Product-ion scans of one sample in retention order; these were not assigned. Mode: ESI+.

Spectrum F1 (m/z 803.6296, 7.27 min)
779.5784 (999), 388.2936 (416), 638.5568 (357), 387.2890 (314), 392.2917 (120), 393.2958 (95), 579.5355 (68)

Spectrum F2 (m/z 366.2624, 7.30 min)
88.1139 (999), 301.1423 (588), 149.0236 (282), 366.2608 (73)

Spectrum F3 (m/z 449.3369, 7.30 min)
59.0637 (999), 301.1417 (958), 449.3391 (223), 149.0231 (188), 366.2668 (140), 366.2507 (40)

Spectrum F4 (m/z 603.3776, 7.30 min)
301.1427 (999), 449.3414 (380), 366.2645 (136), 149.0229 (133), 279.0880 (80), 366.2862 (74)

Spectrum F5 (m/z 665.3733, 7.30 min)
301.1414 (999), 623.3234 (689), 605.3307 (603), 366.2670 (392), 449.3329 (234), 271.2110 (154), 567.2653 (150), 449.3588 (150), 603.3091 (150), 335.1772 (150), 279.1103 (121), 149.0233 (87), 366.3703 (69), 648.6064 (64), 603.5249 (62), 159.0790 (53), 205.0937 (51), 215.1382 (48), 279.1747 (48), 603.3534 (44), 177.0891 (41), 259.0692 (40)

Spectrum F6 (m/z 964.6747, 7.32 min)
864.6448 (999), 964.6780 (593), 184.0737 (211), 862.6287 (173)

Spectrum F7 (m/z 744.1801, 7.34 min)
313.2753 (999), 658.5415 (673), 385.2742 (202), 641.5156 (170), 623.5069 (90), 184.0745 (72), 311.2398 (68), 293.2275 (56)

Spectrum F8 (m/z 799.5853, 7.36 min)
655.5664 (999), 796.5873 (480), 184.0736 (46)

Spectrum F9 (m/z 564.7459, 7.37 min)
550.5460 (999), 265.2728 (482), 266.2753 (214), 264.2683 (212), 532.5419 (98), 283.2821 (63), 253.2704 (48)

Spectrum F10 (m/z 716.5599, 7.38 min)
624.6038 (999), 653.6514 (235), 605.3174 (166), 716.5591 (113), 548.5394 (93)

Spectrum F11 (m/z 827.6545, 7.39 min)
679.5673 (999), 820.5861 (789), 827.6536 (598), 802.6322 (402), 762.6001 (110), 768.5892 (56), 631.5646 (48), 772.5880 (46)

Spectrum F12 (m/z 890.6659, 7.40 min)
890.6615 (999), 831.6953 (920), 184.0741 (357), 827.6553 (237), 679.5644 (171), 820.5848 (167), 827.5742 (130), 802.6456 (39), 768.5821 (38)

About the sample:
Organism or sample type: Mus musculus
Time: 1 year old
Sex: male
Method: QTOF positive mode
Material: retinal tissue
Study: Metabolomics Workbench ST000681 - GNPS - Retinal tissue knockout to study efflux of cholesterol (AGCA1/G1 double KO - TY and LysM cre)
